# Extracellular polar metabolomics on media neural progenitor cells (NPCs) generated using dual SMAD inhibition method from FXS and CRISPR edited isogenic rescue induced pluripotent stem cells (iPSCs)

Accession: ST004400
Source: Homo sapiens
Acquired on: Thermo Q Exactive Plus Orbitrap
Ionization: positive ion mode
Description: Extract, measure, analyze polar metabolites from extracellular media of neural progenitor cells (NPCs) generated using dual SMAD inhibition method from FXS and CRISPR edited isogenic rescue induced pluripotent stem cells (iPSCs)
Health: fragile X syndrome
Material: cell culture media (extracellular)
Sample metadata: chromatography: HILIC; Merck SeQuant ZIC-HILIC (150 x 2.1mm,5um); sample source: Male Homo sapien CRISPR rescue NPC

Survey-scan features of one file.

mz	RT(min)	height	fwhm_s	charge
104.107	0.39	3.1e6	22	-
98.072	0.39	7.7e5	26	-
88.076	0.55	4.6e6	22	-
98.072	0.68	8.0e5	19	-
104.107	0.80	2.8e6	29	-
88.076	0.82	4.7e6	19	-
90.092	0.82	1.4e6	17	-
130.159	0.87	1.5e7	37	1
127.087	0.99	7.2e5	46	-
98.072	1.01	7.7e5	27	1
127.087	1.16	7.4e5	29	-
98.072	1.32	7.9e5	13	-
119.090	1.37	9.4e5	68	-
73.077	1.40	9.0e5	110	-
104.107	1.42	3.1e6	27	-
114.066	1.44	1.5e6	16	-
98.072	1.44	8.2e5	27	-
104.107	1.54	2.5e6	12	-
72.081	1.64	7.1e5	79	-
126.103	1.64	4.7e5	88	-
105.102	1.66	2.9e6	40	-
90.092	1.66	1.5e6	52	-
127.087	1.66	7.4e5	19	1
237.196	1.68	1.1e6	45	-
144.982	1.71	7.5e5	71	-
702.212	1.83	5.2e5	9	1
776.231	1.83	4.9e5	7	1
628.194	1.85	4.8e5	9	1
536.165	1.88	1.4e6	10	1
610.184	1.88	1.1e6	12	1
684.202	1.88	4.9e5	14	1
487.268	1.90	1.4e6	9	1
449.312	1.93	2.6e7	10	1
393.286	1.93	8.7e6	10	1
376.259	1.93	5.7e6	10	1
336.228	1.93	2.9e6	10	1
471.294	1.93	2.5e6	12	1
114.092	1.93	1.3e6	12	1
532.384	1.93	1.2e6	10	1
620.437	1.93	1.2e6	9	1
576.410	1.93	1.2e6	10	1
494.370	1.93	1.1e6	10	1
664.463	1.93	9.8e5	9	1
488.358	1.93	8.6e5	10	1
708.489	1.93	7.6e5	9	1
444.332	1.93	5.9e5	10	1
293.191	1.93	4.9e5	10	2
752.516	1.93	4.8e5	9	1
421.317	1.95	6.3e5	10	1
432.238	1.97	7.8e5	12	1
415.211	1.97	5.4e5	9	1
387.180	2.00	3.5e6	10	1
404.207	2.00	1.2e6	10	1
105.070	2.00	5.6e5	12	-
243.183	2.02	5.0e5	13	2
288.253	2.07	5.1e5	20	1
279.093	2.12	1.1e7	12	1
692.406	2.19	5.3e5	12	1
290.269	2.21	8.0e6	10	1
648.379	2.21	6.1e5	10	1
608.385	2.21	5.1e5	16	1
272.258	2.24	2.4e6	9	1
650.395	2.24	1.1e6	13	2
672.408	2.24	1.1e6	13	2
694.421	2.24	9.7e5	13	2
628.382	2.24	9.5e5	13	2
716.434	2.24	7.8e5	14	2
520.332	2.24	7.6e5	13	1
564.358	2.24	6.7e5	13	1
604.353	2.24	6.0e5	12	1
560.327	2.24	5.7e5	10	1
606.369	2.26	9.6e5	13	2
196.133	2.26	9.5e5	10	1
584.356	2.26	8.1e5	12	2
476.306	2.26	7.5e5	42	1
738.447	2.26	7.3e5	14	2
760.460	2.26	5.2e5	12	2
516.301	2.26	5.0e5	10	1
562.343	2.29	6.2e5	14	2
226.180	2.29	5.6e5	9	-
388.253	2.31	9.2e5	72	1
432.280	2.31	8.3e5	55	1
343.295	2.31	6.2e5	10	1
344.227	2.38	9.9e5	62	-
283.175	2.41	1.0e6	46	1
300.201	2.41	8.1e5	37	1
239.148	2.43	2.6e6	13	1
302.196	2.43	1.4e6	9	1
239.139	2.43	5.4e5	14	1
359.120	2.45	1.1e6	11	1
159.113	2.50	8.6e5	17	-
105.102	2.52	3.5e6	27	-
195.122	2.52	1.4e6	33	1
416.248	2.52	8.3e5	30	1
155.118	2.52	7.3e5	14	-
342.211	2.52	5.9e5	37	1
114.091	2.55	1.4e8	11	1
115.095	2.55	9.7e6	11	1
136.062	2.55	8.2e6	16	-
372.222	2.55	1.1e6	29	1
328.196	2.55	9.2e5	33	1
227.175	2.55	7.8e5	10	1
460.274	2.55	7.5e5	26	1
96.081	2.55	6.5e5	14	-
504.301	2.55	5.8e5	36	1
298.185	2.55	5.6e5	56	1
386.238	2.55	5.1e5	44	1
430.264	2.55	4.8e5	37	-
88.076	2.57	5.2e6	103	-
125.071	2.57	2.7e6	90	-
118.065	2.57	9.3e5	13	-
206.024	2.60	1.3e6	174	-
247.166	2.67	5.8e5	27	1
136.062	2.69	8.1e6	30	-
124.087	2.76	3.7e6	52	-
242.284	2.76	3.5e6	22	1
151.096	2.83	6.3e5	20	-
113.107	3.05	2.1e6	47	-
202.180	3.12	1.8e6	23	1
355.063	3.15	2.8e6	14	1
123.058	3.15	1.2e6	7	1
123.061	3.15	4.9e5	6	-
124.059	3.17	6.1e6	13	1
91.055	3.17	8.1e5	29	-
80.050	3.17	6.2e5	14	-
123.055	3.19	9.1e7	13	1
127.123	3.19	2.5e6	43	-
167.093	3.27	1.3e6	17	1
144.982	3.29	1.1e6	49	-
205.064	3.29	7.6e5	21	1
131.118	3.34	1.9e6	80	-
178.122	3.36	4.7e7	53	1
136.062	3.36	9.1e6	27	-
95.061	3.36	8.8e5	89	-
148.042	3.36	7.1e5	17	-
112.087	3.36	6.7e5	76	-
146.980	3.36	6.0e5	105	-
250.093	3.36	5.1e5	39	-
124.087	3.41	3.9e6	19	-
439.327	3.43	2.7e6	30	-
91.055	3.43	9.6e5	36	-
148.097	3.43	5.1e5	182	-
130.086	3.46	5.6e5	24	-
104.071	3.53	1.6e6	66	-
124.087	3.55	4.1e6	9	-
74.097	3.55	3.0e6	89	-
113.107	3.55	2.4e6	30	-
121.040	3.55	8.4e5	6	-
440.331	3.55	6.5e5	26	1
147.113	3.58	1.2e6	39	-
134.060	3.65	3.1e6	6	-
121.040	3.65	8.9e5	13	1
139.050	3.65	6.4e5	19	-
146.027	3.67	5.9e5	22	-
170.073	3.70	1.0e6	10	-
170.081	3.74	1.8e8	14	1
152.070	3.74	2.9e7	14	1
134.060	3.74	5.4e6	10	1
124.087	3.74	5.0e6	14	-
153.074	3.74	2.3e6	16	-
124.076	3.74	1.2e6	16	-
171.078	3.77	7.2e5	13	-
157.170	3.77	6.7e5	32	1
102.128	3.77	6.6e5	126	-
150.055	3.86	2.7e6	16	1
168.065	3.86	2.4e6	14	1
104.107	3.89	2.3e6	116	-
91.055	3.89	5.1e5	19	-
127.123	3.91	3.1e6	7	-
90.092	3.91	1.6e6	109	-
104.071	3.91	1.5e6	20	-
88.076	3.93	5.3e6	11	-
166.097	3.93	8.1e5	162	-
150.112	3.98	1.8e6	23	1
276.195	4.01	7.8e5	192	-
88.076	4.08	5.5e6	7	-
104.071	4.08	1.4e6	27	-
98.072	4.08	7.9e5	161	-
127.123	4.17	2.5e6	20	-
126.055	4.17	2.2e6	175	-
244.097	4.20	6.0e5	20	1
105.102	4.27	3.5e6	10	-
159.149	4.27	9.5e5	14	1
222.115	4.29	4.3e6	20	1
112.051	4.32	5.8e5	20	-
220.118	4.44	1.9e7	22	1
88.076	4.44	5.6e6	11	-
242.099	4.44	1.9e6	27	1
136.062	4.46	1.1e7	110	1
145.133	4.46	8.5e5	92	-
127.123	4.49	2.0e6	56	-
124.087	4.51	5.1e6	83	-
125.071	4.51	2.9e6	103	1
202.107	4.51	1.5e6	27	1
147.113	4.51	1.4e6	94	-
245.095	4.51	7.6e5	24	1
97.076	4.51	7.4e5	118	-
113.107	4.60	3.9e6	70	-
210.133	4.60	2.4e6	17	1
144.982	4.60	1.3e6	84	-
